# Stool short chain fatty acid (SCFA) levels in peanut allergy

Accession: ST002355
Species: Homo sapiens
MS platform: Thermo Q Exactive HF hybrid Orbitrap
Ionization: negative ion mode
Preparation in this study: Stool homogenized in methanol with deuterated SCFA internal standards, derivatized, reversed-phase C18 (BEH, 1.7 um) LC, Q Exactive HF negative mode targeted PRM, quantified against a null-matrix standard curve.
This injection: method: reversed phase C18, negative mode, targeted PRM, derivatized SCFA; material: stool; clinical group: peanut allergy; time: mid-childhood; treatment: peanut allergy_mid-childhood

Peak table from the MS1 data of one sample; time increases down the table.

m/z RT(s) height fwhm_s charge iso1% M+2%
363.1244 576 8.3e3 8 - - -
255.1234 576 6.3e3 2 - - -
323.1494 576 1.6e4 4 - - -
345.1708 576 9.5e3 6 - - -
187.1329 576 8.7e3 5 - - -
383.2071 576 6.5e3 5 - - -
365.8885 576 7.1e3 4 - - -
392.8690 576 6.8e3 6 - - -
195.0401 576 6.6e3 3 - - -
163.9402 577 6.6e3 3 - - -
269.1390 577 8.0e3 9 - - -
197.1537 577 1.9e4 9 - - -
200.1283 577 8.2e3 11 - - -
316.9054 577 7.0e3 4 - - -
181.9309 577 7.0e3 2 - - -
318.0614 577 6.6e3 3 - - -
369.1734 577 6.5e3 6 - - -
180.9285 577 9.1e3 14 - - -
287.1496 577 6.4e3 5 - - -
171.9796 578 8.4e3 3 - - -
458.2260 578 8.0e3 3 - - -
239.9344 578 6.2e3 3 - - -
243.1595 578 7.2e3 2 - - -
459.8837 578 6.3e3 11 - - -
345.1548 578 1.9e4 6 - - -
235.8607 578 7.4e3 6 - - -
457.2225 579 2.9e4 3 - - -
164.0453 579 7.4e3 10 - - -
174.9974 579 7.3e3 2 - - -
297.0607 579 2.5e4 4 - - -
253.9545 579 1.0e4 84 - - -
367.1459 579 9.9e3 18 - - -
445.0831 579 7.1e3 6 - - -
307.1158 579 7.0e3 3 - - -
328.8939 579 6.4e3 7 - - -
197.8069 579 6.3e3 3 - - -
371.1891 579 2.1e4 5 - - -
187.9408 579 7.3e3 6 - - -
285.1339 579 6.7e3 9 - - -
297.2420 580 2.5e4 6 - - -
235.9898 580 8.3e3 11 - - -
268.1914 580 8.0e3 3 - - -
162.0184 580 7.3e3 7 - - -
322.9037 580 6.8e3 15 - - -
195.0401 580 6.7e3 4 - - -
437.8478 580 6.5e3 3 - - -
411.8541 580 6.3e3 2 - - -
151.0388 581 1.3e4 16 - - -
315.8327 581 6.6e3 5 - - -
440.1318 581 2.4e4 3 - - -
357.1543 581 7.2e3 7 - - -
181.9309 581 6.8e3 11 - - -
438.2783 581 1.9e4 10 - - -
315.0730 581 1.2e4 3 - - -
476.1085 581 1.1e4 3 - - -
381.0875 581 1.0e4 2 - - -
229.9004 581 8.2e3 7 - - -
271.1547 581 7.0e3 13 - - -
198.9217 581 6.3e3 2 - - -
297.0613 581 2.7e4 7 - - -
226.9173 581 1.5e4 34 - - -
423.1455 581 1.1e4 16 - - -
273.9179 581 9.3e3 9 - - -
339.9082 581 7.0e3 14 - - -
178.8142 581 7.0e3 5 - - -
182.9204 582 7.2e3 18 - - -
245.1025 582 6.5e3 4 - - -
331.1910 582 8.4e3 2 - - -
263.8889 582 8.4e3 15 - - -
290.9029 582 7.4e3 23 - - -
352.9116 582 7.1e3 4 - - -
325.1655 582 1.4e4 7 - - -
400.9087 582 7.1e3 13 - - -
314.9235 582 7.0e3 3 - - -
365.8884 583 6.8e3 2 - - -
182.9875 583 6.5e3 2 - - -
292.8702 583 9.2e3 50 - - -
417.0816 583 7.8e3 10 - - -
243.9555 583 7.1e3 12 - - -
231.0868 583 6.6e3 6 - - -
309.8792 583 1.1e4 77 - - -
179.9016 583 8.5e3 27 - - -
215.1280 584 1.5e4 27 - - -
411.1454 584 1.5e4 5 - - -
297.1167 584 1.1e4 7 - - -
431.2281 584 1.0e4 3 - - -
311.1493 584 6.2e3 3 - - -
181.0859 584 1.9e4 10 - - -
311.0955 584 8.7e3 15 - - -
317.1388 584 6.9e3 5 - - -
214.1067 584 6.6e3 3 - - -
227.1281 584 1.7e4 7 - - -
255.0327 585 8.6e3 48 - - -
392.8692 585 6.3e3 4 - - -
297.2453 585 2.0e4 1 - - -
221.9021 585 7.6e3 11 - - -
292.9865 585 7.3e3 9 - - -
388.8779 585 7.2e3 6 - - -
199.8987 585 1.2e4 46 - - -
369.9051 585 6.8e3 9 - - -
